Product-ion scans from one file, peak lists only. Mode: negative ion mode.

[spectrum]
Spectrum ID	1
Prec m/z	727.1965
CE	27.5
mz	relative abundance
385.0785	29
209.0298	18
191.0194	68
175.0246	4
147.0289	9
129.0183	11
96.9591	4
87.0078	10
85.0284	100
71.0127	9
69.9305	6
59.0127	11
57.0333	16

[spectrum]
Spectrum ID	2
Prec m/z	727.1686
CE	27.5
mz	relative abundance
727.1652	5
601.1364	6
423.0714	13
306.0708	9
305.0673	100
295.0618	22
267.0667	13
255.0306	4
221.0453	6
219.0662	10
179.0347	12
177.0191	8
167.0346	11
165.0188	16
164.0111	8
163.0031	5
139.0394	10
137.0238	20
125.0237	57
109.0287	9
59.0126	4
57.0334	6

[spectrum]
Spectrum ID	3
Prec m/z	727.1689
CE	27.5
mz	relative abundance
423.0708	6
306.0705	7
305.0672	100
295.0616	17
267.0666	9
221.0451	4
219.0659	9
179.0345	10
177.0190	5
167.0344	10
165.0188	14
164.0110	7
163.0032	5
139.0394	10
137.0237	20
125.0236	50
109.0286	10
59.0126	5
57.0334	5

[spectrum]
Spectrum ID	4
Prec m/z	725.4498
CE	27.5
mz	relative abundance
291.2336	4
278.2212	5
277.2177	35
59.0127	100

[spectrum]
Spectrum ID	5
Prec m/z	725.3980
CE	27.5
mz	relative abundance
415.1466	29
398.1389	9
397.1359	100
287.0785	4
268.2368	8
267.2334	78
235.0826	11
179.0560	4
161.0450	5
125.0238	11
119.0341	7
113.0235	9
101.0234	21
97.0283	4
89.0233	23
87.0077	6
85.0285	6
73.0283	4
71.0126	27
59.0126	34

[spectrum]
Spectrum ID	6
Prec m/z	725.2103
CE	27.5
mz	relative abundance
725.2092	100
683.3843	7
665.3754	12
605.1638	4
590.1617	8
589.1572	41
562.1456	7
561.1417	41
471.1100	4
469.1161	8
442.1026	10
441.0987	66
400.0591	10
327.2175	4
323.0560	10
322.0492	14
315.1248	9
306.0536	5
305.0452	7
295.0609	4
294.0533	4
293.0462	6
282.0168	5
281.0456	4
269.0811	4
185.0245	5
135.0445	23
125.0235	4
117.0337	21
113.0236	7
101.0234	8
96.9592	8
89.0234	7
85.0284	9
71.0127	16
59.0126	29

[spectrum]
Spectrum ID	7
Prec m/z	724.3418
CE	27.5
mz	relative abundance
61.9872	100

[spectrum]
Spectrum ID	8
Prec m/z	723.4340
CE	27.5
mz	relative abundance
278.2212	4
277.2177	48
253.0930	7
227.1289	11
210.1214	6
209.1181	100
83.0491	4

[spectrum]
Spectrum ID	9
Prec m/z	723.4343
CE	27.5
mz	relative abundance
278.2211	9
277.2177	100
253.0931	9
235.0825	6
227.1288	10
210.1215	5
209.1181	78
59.0126	4

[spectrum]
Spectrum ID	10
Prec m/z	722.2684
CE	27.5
mz	relative abundance
264.0883	27
233.0651	5
232.0617	76
188.0716	4
134.0605	16
117.0337	9
114.0189	100
96.9921	5
96.9591	15
70.0287	20

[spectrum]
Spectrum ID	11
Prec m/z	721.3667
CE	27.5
mz	relative abundance
415.1464	32
398.1396	6
397.1356	100
264.2057	4
263.2020	62
235.0818	11
161.0452	5
125.0237	8
119.0340	6
113.0235	9
101.0234	22
97.0285	5
89.0234	24
87.0077	5
85.0283	7
73.0284	5
71.0127	26
59.0127	31

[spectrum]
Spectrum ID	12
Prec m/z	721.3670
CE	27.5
mz	relative abundance
415.1467	34
398.1388	6
397.1359	100
305.0886	4
264.2055	5
263.2021	66
235.0824	12
179.0552	4
161.0449	5
125.0237	10
119.0341	7
113.0235	9
101.0235	23
97.0286	5
89.0234	23
87.0077	5
85.0285	6
73.0284	5
71.0127	28
59.0127	31

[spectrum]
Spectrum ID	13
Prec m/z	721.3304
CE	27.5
mz	relative abundance
289.1300	9
247.1191	11
161.0450	8
113.0236	5
101.0235	11
89.0234	4
85.0284	4
73.0284	7
71.0127	12
59.0126	100

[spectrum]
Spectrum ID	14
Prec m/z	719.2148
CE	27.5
mz	relative abundance
719.2147	100
405.1352	8
403.1192	7
362.0809	5
361.0713	3
347.0565	8
338.1129	5
337.1088	57
336.1010	7
335.0915	3
333.0414	12
320.1041	5
319.0977	26
319.0622	3
317.0461	3
315.0898	3
305.0456	3
301.0510	2
291.1024	5
257.0819	4
227.0713	3
189.0547	3
125.0237	3
61.9871	3
59.0126	3

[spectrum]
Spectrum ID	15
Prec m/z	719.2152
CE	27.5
mz	relative abundance
719.2148	100
683.1948	2
433.1302	3
405.1351	8
403.1194	6
389.1008	2
385.1105	3
362.0792	4
361.0728	3
347.0564	9
338.1116	6
337.1089	52
336.1009	5
335.0921	3
333.0418	12
320.1039	4
319.0979	26
319.0626	2
317.0454	2
315.0905	3
305.0453	3
301.0519	3
291.1017	5
257.0826	5
229.0869	2
227.0718	2
189.0551	3
161.0602	2
147.0448	2
137.0239	3
125.0235	4
96.9591	2
61.9871	5
59.0127	3

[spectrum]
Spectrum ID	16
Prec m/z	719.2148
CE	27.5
mz	relative abundance
719.2148	100
433.1314	3
405.1360	9
403.1196	8
385.1100	3
362.0788	5
361.0711	3
347.0567	8
338.1121	7
337.1088	58
336.1012	6
335.0936	3
333.0412	13
320.1037	6
319.0977	26
319.0621	3
317.0464	3
315.0927	3
305.0471	3
301.0522	2
291.1022	5
257.0818	4
227.0715	2
161.0601	3
135.0443	3
125.0236	4
61.9871	3

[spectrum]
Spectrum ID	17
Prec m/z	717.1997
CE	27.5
mz	relative abundance
717.1993	100
699.1896	10
681.1764	6
676.1602	8
433.1299	11
405.1355	11
389.1031	5
337.1089	33
336.1007	9
335.0923	5
333.0410	5
319.0980	14
313.0726	9
312.0641	6
311.0568	10
284.0668	8
283.0620	50
272.0330	6
271.0251	5
246.0174	22
244.0381	6
243.0298	13
242.0223	24
241.0143	5
231.0667	8
230.0222	4
229.0141	5
215.0343	8
214.0273	31
213.0199	5
202.0271	9
201.0192	8
190.0273	4
188.0474	6
186.0323	5
159.0450	4

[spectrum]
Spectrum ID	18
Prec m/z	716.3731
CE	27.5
mz	relative abundance
61.9872	100

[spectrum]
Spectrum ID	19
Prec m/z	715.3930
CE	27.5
mz	relative abundance
228.1320	6
227.1289	100
184.1420	5
183.1387	86
165.1281	20

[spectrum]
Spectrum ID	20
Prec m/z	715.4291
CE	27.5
mz	relative abundance
715.4288	100
653.4257	6
256.2369	5
255.2333	56
183.1387	33
175.0242	2
165.1280	5
113.0236	8
99.0079	7
87.0079	5
85.0285	10
75.0077	10
72.9919	4
71.0127	9
70.0283	3
59.0126	6

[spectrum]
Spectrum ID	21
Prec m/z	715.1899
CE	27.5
mz	relative abundance
578.1594	10
577.1575	71
413.0886	24
311.0565	11
294.0497	9
293.0462	100
283.0618	7
175.0031	8
173.0237	5
137.0238	14
117.0337	7
93.0335	14
59.0127	7

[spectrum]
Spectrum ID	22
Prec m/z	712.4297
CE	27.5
mz	relative abundance
61.9872	100
59.0126	15

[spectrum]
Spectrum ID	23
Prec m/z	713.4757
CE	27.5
mz	relative abundance
713.4750	100
678.5027	1
677.4982	2
533.1828	1
179.0344	1
135.0445	1
101.0234	1
59.0127	1

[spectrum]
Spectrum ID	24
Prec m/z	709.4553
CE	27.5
mz	relative abundance
278.2215	5
277.2178	82
59.0127	100

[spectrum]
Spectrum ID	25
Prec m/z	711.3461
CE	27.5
mz	relative abundance
277.1298	13
235.1189	21
161.0449	4
101.0236	11
85.0283	6
71.0127	8
59.0126	100

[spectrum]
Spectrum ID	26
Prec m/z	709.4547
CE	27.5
mz	relative abundance
277.2177	40
59.0126	100

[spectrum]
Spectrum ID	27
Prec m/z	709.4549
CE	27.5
mz	relative abundance
277.2179	13
59.0127	100

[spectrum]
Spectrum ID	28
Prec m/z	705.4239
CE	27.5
mz	relative abundance
319.2279	10
291.2338	24
278.2216	5
277.2179	61
209.1182	17
205.1236	6
179.1077	4
83.0491	7
71.0128	5
59.0126	100

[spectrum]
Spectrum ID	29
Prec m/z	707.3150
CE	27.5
mz	relative abundance
277.1299	12
235.1189	18
113.0236	4
101.0235	9
89.0234	4
85.0284	5
71.0127	9
59.0126	100

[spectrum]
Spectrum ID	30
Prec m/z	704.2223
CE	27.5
mz	relative abundance
558.1931	6
61.9872	100
59.0126	15

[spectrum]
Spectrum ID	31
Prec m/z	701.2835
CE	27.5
mz	relative abundance
701.2825	23
683.2719	10
671.2730	15
654.2653	20
653.2618	100
521.2202	7
507.2028	12
505.2106	9
477.1951	5
341.1406	13
195.0660	11
190.0630	4
189.0555	5
187.0971	8
165.0553	35
164.0474	7
163.0395	4
161.0600	4
150.0317	58
149.0605	7
149.0239	25
147.0448	6
135.0449	5
134.0365	7
133.0290	10
123.0447	4
122.0368	9
121.0287	12
109.0288	7
101.0235	8
89.0235	9
85.0284	12
73.0283	5
71.0127	15
61.9872	11
59.0127	30

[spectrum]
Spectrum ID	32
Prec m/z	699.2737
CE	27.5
mz	relative abundance
699.2731	100
520.2131	2
519.2095	16
309.0837	4
269.1400	4
267.0727	10
249.0620	15
209.1182	10
207.1390	5
189.1283	3
175.0251	2
119.0342	2
113.0236	18
101.0234	5
99.0442	5
99.0078	7
95.0129	3
89.0234	10
87.0078	4
85.0284	15
75.0076	10
72.9920	4
71.0127	20
59.0126	44
57.0334	2

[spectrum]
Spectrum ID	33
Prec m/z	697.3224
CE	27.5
mz	relative abundance
697.3202	70
661.3442	13
642.4158	6
566.4103	5
546.1733	6
506.9155	5
415.1474	26
398.1390	7
397.1352	100
295.8649	6
263.2018	43
253.0914	7
235.0831	9
226.0173	6
209.1170	9
183.8094	5
179.0555	7
125.0238	6
113.0236	10
101.0235	15
97.0287	5
96.9592	7
89.0233	19
71.0126	21
64.9847	5
61.9870	17
59.0128	33
51.9917	5

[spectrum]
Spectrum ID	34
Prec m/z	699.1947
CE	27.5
mz	relative abundance
392.0865	11
391.0832	100
376.0596	16
361.0719	4
269.0461	21
255.0303	6
123.0080	19

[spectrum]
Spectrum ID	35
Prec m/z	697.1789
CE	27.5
mz	relative abundance
59.0126	100

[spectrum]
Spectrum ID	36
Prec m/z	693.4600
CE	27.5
mz	relative abundance
277.2179	8
59.0126	100

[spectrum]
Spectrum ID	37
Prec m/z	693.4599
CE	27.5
mz	relative abundance
277.2178	12
59.0126	100

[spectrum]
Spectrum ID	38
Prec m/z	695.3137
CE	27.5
mz	relative abundance
695.3133	35
78.9580	9
59.0127	100

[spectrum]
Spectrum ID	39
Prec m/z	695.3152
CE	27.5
mz	relative abundance
695.3160	85
516.2551	12
515.2509	100
497.2406	10
209.1182	61
207.1393	11
189.1284	7
119.0340	9
113.0235	13
101.0235	21
99.0443	21
89.0234	30
85.0284	9
83.0129	4
73.0284	9
72.9920	5
71.0127	43
59.0127	98

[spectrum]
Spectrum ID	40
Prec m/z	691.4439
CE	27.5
mz	relative abundance
277.2176	21
152.9956	5
78.9579	5
59.0126	100

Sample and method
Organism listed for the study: Lespedeza thunbergii subsp. Formosa
Mass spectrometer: Q Exactive
Study: Reference metabolome of Lespedeza thunbergii subsp. Formosa, several tissues, redundant spectra removed
